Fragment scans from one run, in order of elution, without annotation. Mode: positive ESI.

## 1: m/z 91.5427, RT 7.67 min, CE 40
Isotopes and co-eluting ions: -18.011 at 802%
- major [over 30%]: 71.0293, 82.0142
- moderate [5 to 30%]: 56.9654, 59.0502, 62.0248, 65.0392, 66.0219, 73.0475, 80.0369, 83.0156, 84.0121, 89.0021

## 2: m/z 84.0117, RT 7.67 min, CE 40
- major [over 30%]: 63.0230, 72.0283
- moderate [5 to 30%]: 84.0117
- minor [up to 5%]: 54.0181, 56.0500, 56.9653, 71.0296, 71.9525, 79.0364, 81.0335

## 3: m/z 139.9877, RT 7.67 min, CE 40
- major [over 30%]: 58.9539, 99.9801, 116.9719, 117.0396, 117.9905
- moderate [5 to 30%]: 57.9353, 82.0141, 98.9616, 99.0293, 100.0234, 118.0409, 135.0501, 136.0008
- minor [up to 5%]: 68.9825, 76.9651, 81.0186, 85.0766, 98.0718, 98.9998, 110.0089, 112.0869, 114.9560, 117.0088, 118.0110, 126.9672, 128.0187, 134.9985, 136.0504, 139.9875

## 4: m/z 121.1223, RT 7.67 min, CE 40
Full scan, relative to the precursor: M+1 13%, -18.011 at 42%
- major [over 30%]: 79.0543, 80.0832, 93.0698, 100.0251, 107.0729, 117.0387

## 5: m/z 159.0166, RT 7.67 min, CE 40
- major [over 30%]: 58.9539, 76.9643, 99.0293, 99.9801, 117.0396, 117.9904
- moderate [5 to 30%]: 58.9983, 82.0141, 94.9747, 100.0236, 118.0408, 118.9920, 119.0371, 119.0554, 135.0499, 136.0008, 137.0213, 140.0553, 155.0329, 157.0705
- minor [up to 5%]: 75.9828, 77.0087, 84.9600, 93.9930, 100.9812, 101.0269, 110.0091, 112.9848, 116.9732, 117.0091, 117.9592, 128.0190, 136.0521, 137.0010, 137.0665, 141.0054

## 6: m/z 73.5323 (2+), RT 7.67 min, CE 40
- major [over 30%]: 62.0243, 71.0296
- moderate [5 to 30%]: 62.5249, 71.5302, 72.0283, 82.0141, 100.0246
- minor [up to 5%]: 50.5170, 53.0196, 63.0227, 78.0370, 80.0349, 82.5375, 83.0150, 84.0119, 101.0255, 102.0217, 118.0349

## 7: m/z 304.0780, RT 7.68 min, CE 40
- major [over 30%]: 201.9738, 202.9705, 218.9833, 219.9843, 220.9813, 262.0315
- moderate [5 to 30%]: 155.9684, 156.9651, 172.9778, 173.9789, 174.9759, 190.9880, 191.9895, 192.9863, 200.9727, 244.0204, 245.0178, 261.0301, 263.0275
- minor [up to 5%]: 99.9789, 100.9757, 116.9887, 117.9891, 118.9862, 144.9827, 145.9840, 146.9806, 154.9682, 162.9935, 163.9950, 164.9922, 183.9644, 184.9599, 242.9505, 260.9617, 280.9206

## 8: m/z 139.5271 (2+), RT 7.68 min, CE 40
- major [over 30%]: 99.0293, 116.9718, 117.0396
- moderate [5 to 30%]: 57.9353, 58.9539, 82.0140, 98.9616, 99.9802, 100.0242, 117.0090, 117.9906, 135.0502, 136.0008
- minor [up to 5%]: 56.9654, 66.0126, 67.0091, 68.9825, 81.0193, 98.0024, 98.9987, 110.0084, 116.0122, 118.0389, 126.9670, 128.0192, 134.9991

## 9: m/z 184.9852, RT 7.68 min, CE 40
- major [over 30%]: 84.9600, 114.9563, 116.9720, 117.0396, 117.9797, 145.0342
- moderate [5 to 30%]: 60.9959, 83.0150, 84.0116, 98.9619, 99.0294, 100.0272, 100.9757, 101.0258, 102.0219, 115.9641, 118.0411, 118.9861, 119.0368, 119.9877, 120.9890, 121.0524, 121.9846, 132.9666, 135.0499, 136.9963, 142.0535, 143.9587, 145.0093, 146.9809, 157.0711, 161.9694, 162.9946, 163.0461, 164.9915, 174.9752

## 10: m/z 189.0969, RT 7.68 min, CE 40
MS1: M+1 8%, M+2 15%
- major [over 30%]: 68.9826, 86.9930, 105.0034, 147.0501
- moderate [5 to 30%]: 69.9834, 87.9938, 106.0043, 148.0511
- minor [up to 5%]: 84.9602, 88.9894, 110.0087, 123.0137, 123.9916, 128.0190, 129.0200, 129.0402, 130.0171, 147.0290, 165.0608

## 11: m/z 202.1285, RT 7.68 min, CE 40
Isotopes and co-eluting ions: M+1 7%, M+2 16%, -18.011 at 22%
- major [over 30%]: 58.9983, 78.9614, 82.0140, 99.0292, 100.0241, 101.9772, 117.0396, 118.9910, 119.0551, 119.9876, 157.0706, 191.9891, 192.9863
- moderate [5 to 30%]: 60.9511, 76.9644, 77.9650, 99.9793, 100.9812, 117.9899, 136.0002, 136.9993, 137.0658, 137.9979, 139.0183, 140.0551, 142.0712, 145.9835, 156.0372, 157.0293, 159.0886, 162.0345, 163.9949, 164.9911, 173.9780, 174.9751, 180.0451

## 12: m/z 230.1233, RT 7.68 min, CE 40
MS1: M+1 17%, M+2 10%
- major [over 30%]: 68.9826, 84.9601, 86.9930, 105.0035, 128.0192, 147.0499
- moderate [5 to 30%]: 69.9838, 82.0143, 87.9941, 106.0047, 110.0088, 129.0204, 129.0407, 146.9810, 148.0513, 164.9909, 165.0604, 170.0661, 183.9587, 189.0975, 206.9225, 207.0399, 224.9328
- minor [up to 5%]: 100.0246, 123.0145, 147.0074, 162.9944, 171.0669, 184.9553, 190.9891, 202.9300, 205.0231, 206.9695, 207.9738, 220.9398, 225.9375

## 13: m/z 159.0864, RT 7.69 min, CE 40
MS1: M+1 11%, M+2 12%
- major [over 30%]: 58.9539, 76.9643, 99.9801, 117.0396, 117.9904
- moderate [5 to 30%]: 58.9983, 82.0141, 94.9747, 99.0293, 100.0240, 118.0407, 118.9917, 119.0370, 119.0556, 135.0500, 136.0007, 137.0217, 140.0555, 155.0328
- minor [up to 5%]: 68.9827, 75.9829, 77.0087, 84.9599, 100.9817, 101.0269, 110.0086, 112.9848, 116.9722, 117.0091, 117.9595, 128.0187, 136.0510, 137.0015, 137.0670, 141.0060, 157.0708

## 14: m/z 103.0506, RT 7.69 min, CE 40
- major [over 30%]: 62.0243, 71.0295, 82.0141, 100.0245
- moderate [5 to 30%]: 80.0350
- minor [up to 5%]: 53.0196, 56.9654, 60.0813, 61.0844, 61.9515, 72.0278, 78.0375, 83.0152, 84.0115, 101.0257

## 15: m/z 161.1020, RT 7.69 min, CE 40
- major [over 30%]: 58.9983, 60.9511, 78.9615, 101.9772, 117.0397, 119.9876, 128.0192, 137.9982
- moderate [5 to 30%]: 59.9547, 59.9991, 60.9960, 68.9826, 76.9643, 77.0087, 77.9651, 82.0141, 83.0152, 84.0115, 86.9929, 96.9719, 99.0292, 100.0238, 100.9814, 101.0262, 102.0214, 110.0088, 118.0407, 118.9919, 119.0372, 119.0556, 129.0203, 133.0653, 135.0505, 137.0012, 139.0189, 157.0707

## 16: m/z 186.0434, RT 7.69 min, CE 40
- major [over 30%]: 84.9600, 145.0350
- moderate [5 to 30%]: 68.9825, 85.9726, 86.9929, 99.0291, 102.9702, 103.9843, 116.9517, 117.0398, 118.9672, 119.0370, 119.9741, 121.9944, 125.9861, 127.0245, 140.0036, 145.0094, 162.9949, 163.0459
- minor [up to 5%]: 62.9485, 100.9563, 101.0270, 105.0029, 117.9594, 118.0409, 121.0172, 126.9995, 135.0506, 144.9825, 146.0351, 159.0693, 163.0208, 163.9647, 164.0417, 180.9588

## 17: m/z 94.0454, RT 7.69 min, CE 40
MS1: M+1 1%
- major [over 30%]: 62.0243, 71.0295
- moderate [5 to 30%]: 63.0230, 72.0282, 82.0141
- minor [up to 5%]: 53.0191, 80.0347, 83.0149, 84.0118

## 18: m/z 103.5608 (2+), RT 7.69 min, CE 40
- major [over 30%]: 62.0243, 71.0295, 82.0141, 100.0245
- moderate [5 to 30%]: 62.5248, 63.0229, 71.5302, 72.0282, 80.0350, 82.5372, 83.0151, 101.0256, 102.0218
- minor [up to 5%]: 50.5170, 53.0194, 60.0812, 61.0845, 61.9517, 62.9483, 73.5322, 78.0372, 79.5372, 80.5358, 81.0335, 83.0383, 84.0115, 118.0346, 123.0405

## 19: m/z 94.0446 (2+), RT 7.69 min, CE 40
- major [over 30%]: 62.0243, 71.0295
- moderate [5 to 30%]: 62.5249, 63.0229, 71.5302, 72.0282, 82.0141, 100.0245
- minor [up to 5%]: 50.5164, 53.0191, 53.5197, 73.5324, 80.0348, 82.5372, 83.0151, 84.0114, 101.0255, 102.0222

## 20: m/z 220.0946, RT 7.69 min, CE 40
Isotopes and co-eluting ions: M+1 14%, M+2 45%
- major [over 30%]: 76.9643, 99.9799, 117.9904, 137.0213, 155.0322
- moderate [5 to 30%]: 58.9539, 58.9985, 77.9652, 84.9599, 94.9748, 117.0396, 118.9892, 119.0550, 136.0004, 136.9999, 138.0222, 156.0334, 160.0372, 173.9785, 174.9756, 178.0478, 179.0666, 191.9894, 192.9866, 197.0788, 201.9737, 202.9709
- minor [up to 5%]: 99.0292, 100.9779, 137.9216, 145.9842, 146.9808, 157.0707, 161.0383, 163.9939, 196.9690

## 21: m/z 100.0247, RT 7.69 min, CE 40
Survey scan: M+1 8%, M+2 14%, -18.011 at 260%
- major [over 30%]: 58.9539
- moderate [5 to 30%]: 59.9547, 82.0141, 88.0045, 89.0020, 100.0243
- minor [up to 5%]: 55.0550, 58.0295, 58.9987, 59.9309, 76.9641, 78.9992, 83.0152, 97.0100, 98.0065

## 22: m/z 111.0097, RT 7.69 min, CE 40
- major [over 30%]: 69.9834, 70.9801, 83.0151, 84.0116, 87.9936, 88.0045, 88.9903, 89.0022, 101.0256, 102.0220, 106.0042
- moderate [5 to 30%]: 56.9652, 68.9825, 78.9993, 79.9971, 82.0142, 86.9930, 97.0099, 100.0244, 105.0036, 107.0008
- minor [up to 5%]: 55.0547, 57.9353, 59.0499, 68.0163, 69.0703, 70.0126, 70.0728, 70.9423, 70.9585, 79.0181, 95.0111, 97.9925, 98.0076, 98.9620, 111.0102

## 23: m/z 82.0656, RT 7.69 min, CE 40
- major [over 30%]: 62.0243, 71.0295
- minor [up to 5%]: 53.0191, 55.0548, 56.9653, 80.0348

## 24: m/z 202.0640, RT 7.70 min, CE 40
- major [over 30%]: 58.9983, 78.9614, 99.0292, 100.0242, 101.9773, 117.0396, 118.9908, 119.0550, 119.9875, 137.9981, 156.0379, 157.0708, 191.9889
- moderate [5 to 30%]: 60.9511, 76.9643, 77.9650, 82.0142, 99.9795, 100.9808, 117.9901, 136.0000, 136.9995, 137.0659, 139.0183, 140.0555, 142.0714, 145.9833, 157.0294, 159.0875, 162.0345, 163.9954, 164.9911, 173.9790, 174.9760, 180.0448, 192.9860

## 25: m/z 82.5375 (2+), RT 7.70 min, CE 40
- major [over 30%]: 62.0243, 71.0295
- moderate [5 to 30%]: 62.5249, 63.0229, 71.5302, 72.0282, 100.0245
- minor [up to 5%]: 50.5168, 53.0192, 55.0548, 80.0351, 82.5372, 101.0255

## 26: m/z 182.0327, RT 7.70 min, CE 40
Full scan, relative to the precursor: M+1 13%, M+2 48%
- major [over 30%]: 82.0141, 99.9801, 100.0244, 117.0396, 117.9904
- moderate [5 to 30%]: 56.9426, 58.9539, 58.9983, 97.9689, 98.9781, 99.0292, 100.9812, 105.0335, 113.9637, 116.9885, 118.0334, 118.9914, 119.0553, 134.9987, 136.0006, 137.0658, 140.0555, 141.0063, 141.9583, 142.0711, 144.9828, 159.0171, 162.9934, 172.9774
- minor [up to 5%]: 72.9376, 77.0087, 123.0397, 126.9725, 135.0495, 137.0013, 158.0662

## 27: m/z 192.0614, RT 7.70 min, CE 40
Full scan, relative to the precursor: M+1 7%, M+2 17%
- major [over 30%]: 68.9826, 110.0088, 128.0191
- moderate [5 to 30%]: 70.9800, 82.0142, 86.9930, 88.9902, 100.0247, 111.0104, 129.0208, 146.0299, 170.0659, 181.9609, 182.9572
- minor [up to 5%]: 55.0547, 67.0547, 69.0703, 69.9831, 81.0700, 83.0149, 87.9939, 90.9034, 105.0030, 107.0005, 107.9596, 108.9133, 129.0410, 131.9300, 136.9514, 147.0511, 151.0353, 161.1258, 163.9510, 164.9462, 170.1312, 181.0325

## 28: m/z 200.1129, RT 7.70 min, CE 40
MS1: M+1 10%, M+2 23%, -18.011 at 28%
- major [over 30%]: 76.9643, 99.9800, 117.9904, 154.0413, 190.9883
- moderate [5 to 30%]: 58.9538, 94.9747, 98.9780, 99.0292, 116.9888, 117.0396, 118.0651, 126.9724, 134.9986, 136.0007, 137.0212, 141.0061, 144.9829, 155.0309, 157.0706, 160.0372, 162.9933, 172.9779, 178.0481
- minor [up to 5%]: 68.9826, 84.9597, 118.0414, 119.0729, 135.0497, 140.0554, 154.9676, 159.0164, 159.0513, 159.0867, 175.0297, 182.9641

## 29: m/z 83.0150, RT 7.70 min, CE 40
- major [over 30%]: 62.0243, 71.0295
- moderate [5 to 30%]: 55.0548, 63.0230, 72.0283
- minor [up to 5%]: 53.0191, 80.0349, 83.0151

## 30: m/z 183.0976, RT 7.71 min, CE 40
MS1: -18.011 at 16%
- major [over 30%]: 58.9983, 82.0141, 99.0292, 100.0243, 101.9772, 113.9637, 117.0396, 119.0551, 119.9876, 140.0554
- moderate [5 to 30%]: 56.9427, 60.9511, 77.0091, 83.0150, 97.9690, 98.9782, 100.9813, 101.0260, 105.0335, 116.9882, 117.9898, 118.0361, 118.9917, 123.0401, 134.9987, 135.0500, 137.0661, 137.9980, 141.9580, 142.0710, 143.0026, 144.9830, 157.0705, 158.0656, 162.9934, 172.9777

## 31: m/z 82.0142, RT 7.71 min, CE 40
- major [over 30%]: 62.0243, 71.0295
- moderate [5 to 30%]: 82.0141
- minor [up to 5%]: 53.0190, 55.0548, 56.9654, 80.0348

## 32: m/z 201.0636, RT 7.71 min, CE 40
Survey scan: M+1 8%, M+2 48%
- major [over 30%]: 76.9643, 99.9800, 117.9904, 190.9884
- moderate [5 to 30%]: 58.9538, 58.9983, 77.9652, 82.0142, 94.9747, 98.9780, 99.0292, 100.0237, 100.9811, 116.9881, 117.0396, 118.9917, 119.0552, 126.9724, 134.9987, 136.0007, 137.0216, 140.0557, 141.0059, 142.0716, 144.9830, 155.0309, 156.0376, 157.0707, 160.0377, 162.9934, 172.9776, 178.0480, 191.9893
- minor [up to 5%]: 118.0399, 137.0665, 154.9677

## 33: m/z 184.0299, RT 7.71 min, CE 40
- major [over 30%]: 101.9772, 117.0397, 119.9876
- moderate [5 to 30%]: 59.9992, 60.9511, 60.9958, 82.0142, 83.0152, 84.0116, 84.9599, 98.9618, 99.0292, 100.0232, 101.0085, 101.0257, 101.9522, 102.0219, 114.9556, 115.9642, 116.9719, 117.9776, 118.0406, 118.9874, 119.0187, 119.0370, 120.0563, 120.9886, 135.0494, 136.9971, 137.9980, 141.0567, 143.0033, 145.0338, 157.0709, 163.9944, 164.9912

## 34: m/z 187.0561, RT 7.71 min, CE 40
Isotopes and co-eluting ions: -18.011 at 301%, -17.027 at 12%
- major [over 30%]: 68.9826, 86.9930, 103.9832, 105.0034, 121.9935, 128.0192, 145.0088, 145.0345, 146.0309, 147.0514
- moderate [5 to 30%]: 82.0139, 84.9602, 85.9728, 99.0292, 100.0246, 100.9570, 104.9842, 110.0086, 116.9516, 117.0398, 117.9603, 118.0348, 118.9674, 119.9752, 122.9936, 126.9987, 127.0235, 131.0186, 140.0037, 146.0090, 146.0600, 163.0199, 164.0430, 164.9897, 165.0610
- minor [up to 5%]: 119.0370

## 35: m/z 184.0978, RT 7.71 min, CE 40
- major [over 30%]: 101.9772, 117.0397, 119.9876
- moderate [5 to 30%]: 59.9992, 60.9511, 60.9959, 82.0142, 83.0150, 84.0116, 84.9602, 98.9613, 99.0293, 100.0240, 101.0087, 101.0257, 101.9522, 102.0219, 114.9559, 115.9640, 116.9720, 117.9779, 118.0408, 118.9867, 119.0186, 119.0371, 120.0566, 120.9886, 135.0497, 137.9979, 141.0567, 143.0028, 145.0346, 157.0706, 161.9691, 163.9939, 164.9916

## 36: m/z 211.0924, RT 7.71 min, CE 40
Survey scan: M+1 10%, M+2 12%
- major [over 30%]: 68.9826, 86.9930, 105.0034, 110.0088, 128.0192, 147.0501
- moderate [5 to 30%]: 69.9832, 82.0141, 87.9941, 100.0246, 111.0097, 129.0199, 129.0401, 146.0301, 148.0514, 151.0347, 164.9913, 165.0599, 170.0662, 182.9574, 192.9411
- minor [up to 5%]: 66.0190, 83.0150, 106.0045, 123.0138, 136.9513, 142.0331, 146.9354, 146.9805, 147.0066, 164.9458, 167.1364, 171.0676, 188.0090, 188.0770

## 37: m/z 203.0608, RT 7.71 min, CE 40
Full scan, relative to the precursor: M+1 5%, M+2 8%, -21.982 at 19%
- major [over 30%]: 78.9614, 101.9772, 119.9876, 137.9980
- moderate [5 to 30%]: 58.9982, 59.9989, 60.9511, 60.9959, 82.0141, 96.9718, 99.0294, 100.0238, 100.9753, 101.0264, 117.0397, 118.0403, 118.9860, 119.0560, 120.0558, 120.9895, 136.9958, 139.0185, 143.0028, 146.9803, 157.0283, 157.0706, 162.0347, 164.9919, 174.9752, 180.0446, 180.9585, 192.9860
- minor [up to 5%]: 102.9787, 119.0375, 158.0715, 161.0151

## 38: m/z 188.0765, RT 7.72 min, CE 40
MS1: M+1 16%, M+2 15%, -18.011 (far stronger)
- major [over 30%]: 68.9826, 86.9930, 105.0034, 147.0504
- moderate [5 to 30%]: 128.0190, 129.0401, 146.0309, 165.0620
- minor [up to 5%]: 82.0141, 84.9601, 87.9945, 100.0242, 106.0048, 110.0089, 118.0348, 119.0367, 122.9940, 123.0140, 123.9910, 129.0196, 146.0604, 148.0524, 170.0660

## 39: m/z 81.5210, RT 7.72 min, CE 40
- major [over 30%]: 62.0243, 71.0295
- minor [up to 5%]: 53.0191, 56.9654, 78.0375, 79.0547

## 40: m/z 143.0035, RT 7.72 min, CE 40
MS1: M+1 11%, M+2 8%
- major [over 30%]: 60.9510, 101.9771, 119.9875, 137.9982
- moderate [5 to 30%]: 58.9982, 59.9990, 60.9959, 61.9515, 83.0154, 84.0117, 84.9600, 101.0255, 102.0216, 118.0406, 119.0366, 120.9882
- minor [up to 5%]: 78.0093, 78.0188, 78.9628, 79.0058, 82.0136, 100.0272, 100.9577, 101.9519, 102.9781, 116.9721, 117.0391, 118.9674, 120.0078, 120.0318, 120.0551, 120.9649, 121.0529, 136.0511, 137.0473, 138.9989

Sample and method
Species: Homo sapiens
MS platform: Thermo Q Exactive HF-X Orbitrap
This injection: genotype: non-targeting control shRNA; method: positive ion mode; material: gastric cancer cells; strain: SNU-668 Erastin-resistant; sample source: NC5; treatment: Control
Data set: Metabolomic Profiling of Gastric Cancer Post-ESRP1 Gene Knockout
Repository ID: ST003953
